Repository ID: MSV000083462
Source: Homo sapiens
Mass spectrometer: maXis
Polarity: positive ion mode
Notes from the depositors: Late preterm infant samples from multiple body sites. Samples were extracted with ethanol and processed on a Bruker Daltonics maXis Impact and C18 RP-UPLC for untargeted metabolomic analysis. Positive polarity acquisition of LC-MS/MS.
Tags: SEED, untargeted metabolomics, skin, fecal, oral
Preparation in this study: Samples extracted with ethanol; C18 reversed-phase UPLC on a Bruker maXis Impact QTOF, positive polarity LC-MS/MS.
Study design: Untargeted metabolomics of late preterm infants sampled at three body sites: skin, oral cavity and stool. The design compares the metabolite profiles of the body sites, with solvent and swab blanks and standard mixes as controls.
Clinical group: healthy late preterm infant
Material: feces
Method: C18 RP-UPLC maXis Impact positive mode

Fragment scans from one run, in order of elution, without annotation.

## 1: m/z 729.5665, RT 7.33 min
71.090 (4), 85.106 (13), 87.048 (6), 89.064 (49), 99.120 (4), 113.137 (8), 117.096 (8), 127.154 (7), 131.074 (6), 133.091 (100), 134.095 (6), 177.119 (48), 183.219 (9), 221.147 (9), 271.273 (6), 315.304 (6), 547.356 (4), 729.570 (6)

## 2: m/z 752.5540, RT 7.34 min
751.550 (100), 752.554 (39)

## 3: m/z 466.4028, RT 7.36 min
71.090 (16), 85.105 (21), 87.048 (4), 89.064 (88), 97.105 (4), 99.121 (4), 133.092 (100), 134.093 (8), 177.119 (31), 195.134 (4), 239.158 (7), 283.187 (11), 289.176 (8), 294.328 (12), 296.205 (4), 333.203 (10), 377.228 (4), 419.239 (5)

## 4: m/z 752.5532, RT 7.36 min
751.550 (100), 752.554 (39)

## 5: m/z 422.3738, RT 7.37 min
71.089 (21), 72.093 (4), 85.033 (47), 85.105 (39), 89.064 (100), 111.120 (9), 127.153 (6), 133.091 (100), 134.096 (8), 135.122 (6), 144.109 (11), 151.103 (10), 177.119 (27), 180.997 (6), 195.131 (10), 239.158 (27), 265.264 (4), 274.191 (8)

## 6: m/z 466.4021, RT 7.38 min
71.090 (14), 83.089 (6), 85.105 (32), 89.064 (100), 99.121 (5), 111.121 (5), 113.138 (6), 133.092 (90), 144.081 (4), 177.119 (32), 195.131 (4), 239.158 (9), 283.187 (15), 289.174 (6), 294.326 (5), 333.201 (10), 377.230 (6), 450.372 (4)

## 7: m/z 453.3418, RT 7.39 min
73.033 (8), 80.060 (4), 85.105 (9), 89.064 (50), 102.072 (6), 124.086 (7), 133.091 (39), 177.119 (13), 183.087 (4), 207.061 (7), 251.091 (11), 277.106 (10), 321.132 (5), 386.330 (4), 428.797 (4), 450.303 (100), 450.804 (67), 451.306 (24)

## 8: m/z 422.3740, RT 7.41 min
71.088 (17), 83.089 (6), 85.031 (10), 85.105 (24), 89.064 (100), 90.067 (7), 97.106 (5), 99.121 (4), 107.076 (5), 121.106 (4), 133.091 (76), 134.095 (6), 151.104 (5), 177.118 (16), 180.997 (4), 195.131 (9), 239.159 (22), 274.189 (5)

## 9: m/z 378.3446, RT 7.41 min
69.075 (5), 71.089 (16), 85.104 (36), 89.064 (100), 90.068 (7), 97.106 (4), 99.122 (6), 100.078 (4), 107.076 (5), 113.137 (3), 127.151 (4), 133.092 (78), 134.098 (5), 151.102 (17), 177.118 (10), 195.130 (50), 196.138 (4), 230.160 (4)

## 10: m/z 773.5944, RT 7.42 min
71.089 (5), 85.105 (11), 87.048 (6), 89.064 (54), 113.137 (8), 117.095 (9), 127.153 (7), 133.091 (100), 134.095 (7), 175.104 (6), 177.119 (49), 183.218 (18), 221.147 (11), 227.246 (5), 265.176 (5), 271.274 (8), 315.302 (7), 406.275 (5)

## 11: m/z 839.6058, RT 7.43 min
89.063 (1), 133.091 (1), 177.120 (1), 836.657 (1), 839.606 (100)

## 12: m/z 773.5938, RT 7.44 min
71.090 (6), 85.105 (11), 87.048 (7), 89.064 (55), 113.137 (6), 117.096 (11), 127.153 (8), 131.075 (5), 133.091 (100), 134.094 (7), 175.104 (6), 177.119 (48), 183.218 (15), 221.148 (12), 227.245 (6), 271.275 (8), 315.303 (9), 773.594 (5)

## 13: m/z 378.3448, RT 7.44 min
71.089 (16), 85.105 (33), 86.109 (3), 89.064 (100), 90.067 (5), 107.074 (9), 127.152 (4), 133.092 (57), 134.095 (3), 151.103 (9), 159.122 (3), 177.120 (13), 195.131 (35), 196.133 (4), 230.163 (13), 277.106 (4)

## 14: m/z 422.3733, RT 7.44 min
71.089 (12), 83.091 (5), 85.105 (26), 87.048 (4), 89.064 (100), 90.069 (5), 97.106 (8), 99.121 (5), 107.076 (4), 133.091 (86), 134.095 (6), 151.103 (10), 177.119 (24), 180.997 (6), 195.130 (10), 239.158 (12), 240.162 (4), 274.192 (11)

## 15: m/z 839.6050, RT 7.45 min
133.091 (2), 177.118 (1), 836.654 (1), 839.606 (100)

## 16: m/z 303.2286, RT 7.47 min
71.016 (16), 89.027 (100), 99.013 (7), 145.093 (27), 179.007 (7), 207.063 (5), 233.085 (7), 251.055 (6)

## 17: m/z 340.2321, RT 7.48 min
105.037 (23), 161.072 (8), 163.034 (7), 163.082 (20), 183.085 (9), 189.052 (6), 205.099 (7), 207.062 (23), 225.074 (5), 227.113 (7), 233.078 (13), 251.090 (30), 277.105 (19), 280.276 (13), 298.287 (22), 318.218 (15), 321.133 (6), 340.233 (100)

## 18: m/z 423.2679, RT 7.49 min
89.064 (2), 133.091 (1), 134.989 (10), 153.001 (44), 154.004 (1), 162.985 (33), 163.989 (1), 171.012 (1), 180.997 (100), 182.000 (4), 183.001 (1), 199.008 (16), 237.062 (5), 255.073 (2), 311.138 (2)

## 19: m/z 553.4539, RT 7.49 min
71.090 (9), 85.105 (20), 89.064 (85), 90.067 (5), 99.122 (5), 113.137 (5), 117.096 (7), 127.153 (7), 133.091 (100), 134.095 (7), 177.119 (47), 183.219 (11), 221.147 (6), 318.219 (5), 327.213 (5), 340.233 (34), 340.734 (14), 371.243 (9)

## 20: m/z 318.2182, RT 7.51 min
105.038 (14), 145.021 (7), 149.064 (20), 150.069 (20), 161.071 (17), 163.035 (14), 181.044 (13), 183.084 (14), 189.050 (9), 205.099 (11), 207.063 (34), 225.075 (9), 227.114 (11), 233.079 (19), 251.090 (40), 277.107 (21), 296.206 (13), 318.218 (100)

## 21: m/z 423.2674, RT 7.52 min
89.064 (2), 106.993 (1), 133.091 (2), 134.989 (11), 153.001 (50), 154.004 (2), 162.985 (36), 163.989 (2), 171.012 (1), 180.997 (100), 182.000 (4), 183.000 (1), 199.008 (16), 237.062 (4), 255.072 (1), 311.138 (1)

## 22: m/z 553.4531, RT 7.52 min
71.090 (7), 85.105 (18), 89.064 (82), 99.120 (4), 113.136 (4), 117.096 (6), 127.153 (7), 133.091 (100), 134.096 (5), 177.119 (41), 178.122 (4), 183.218 (13), 221.147 (5), 296.205 (5), 318.219 (5), 340.233 (18), 340.735 (8), 371.243 (8)

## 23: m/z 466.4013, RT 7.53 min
71.089 (12), 83.090 (5), 85.105 (21), 89.064 (100), 90.067 (4), 113.136 (4), 133.091 (84), 134.095 (5), 141.172 (4), 151.100 (4), 161.070 (4), 177.119 (27), 180.997 (19), 183.217 (5), 195.129 (6), 239.159 (9), 252.177 (13), 283.186 (14)

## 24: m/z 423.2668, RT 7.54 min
85.105 (2), 89.063 (6), 133.091 (5), 134.989 (11), 153.000 (49), 154.004 (2), 162.985 (35), 163.989 (2), 171.012 (2), 177.119 (1), 180.996 (100), 182.000 (4), 183.001 (1), 199.007 (18), 237.061 (4), 239.157 (1), 255.073 (1), 311.137 (1)

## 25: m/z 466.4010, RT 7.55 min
71.089 (11), 85.105 (23), 89.064 (100), 99.121 (3), 111.119 (3), 113.137 (5), 127.153 (4), 133.091 (82), 134.095 (6), 151.102 (4), 162.988 (4), 177.119 (29), 180.997 (13), 183.218 (5), 195.129 (6), 239.160 (6), 252.174 (9), 283.186 (11)

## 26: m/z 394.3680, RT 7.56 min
71.089 (21), 85.105 (30), 89.064 (90), 107.074 (12), 109.106 (7), 111.125 (7), 133.091 (100), 134.094 (8), 151.102 (33), 177.118 (24), 195.131 (81), 207.060 (9), 230.163 (12), 252.174 (8), 277.103 (7), 377.338 (11), 391.266 (7), 391.769 (8)

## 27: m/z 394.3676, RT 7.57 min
71.089 (19), 85.106 (19), 89.064 (100), 95.087 (9), 107.074 (9), 133.091 (84), 135.124 (7), 143.091 (7), 145.106 (14), 151.102 (15), 159.123 (13), 177.118 (17), 195.129 (99), 230.165 (11), 251.050 (8), 251.089 (8), 377.340 (17), 391.769 (9)

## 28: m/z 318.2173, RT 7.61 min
105.037 (13), 145.021 (9), 149.065 (29), 150.068 (25), 161.071 (25), 163.034 (15), 181.046 (16), 183.086 (15), 189.050 (16), 205.098 (23), 207.061 (42), 225.075 (10), 227.112 (18), 233.078 (26), 251.089 (57), 277.105 (37), 296.203 (17), 318.218 (100)

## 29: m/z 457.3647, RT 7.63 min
133.108 (1), 135.121 (2), 147.120 (1), 189.169 (5), 207.182 (13), 208.184 (2), 215.149 (3), 229.166 (8), 230.170 (2), 231.184 (1), 233.161 (8), 234.167 (1), 247.178 (4), 399.321 (2), 437.357 (6), 438.364 (2), 455.368 (7), 457.365 (100)

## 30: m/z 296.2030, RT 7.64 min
139.055 (15), 145.021 (18), 148.062 (7), 161.070 (42), 163.033 (38), 181.044 (35), 183.084 (25), 189.049 (10), 205.098 (43), 207.062 (50), 208.063 (7), 225.072 (22), 233.077 (32), 251.090 (69), 274.190 (20), 277.106 (52), 278.116 (7), 296.203 (100)
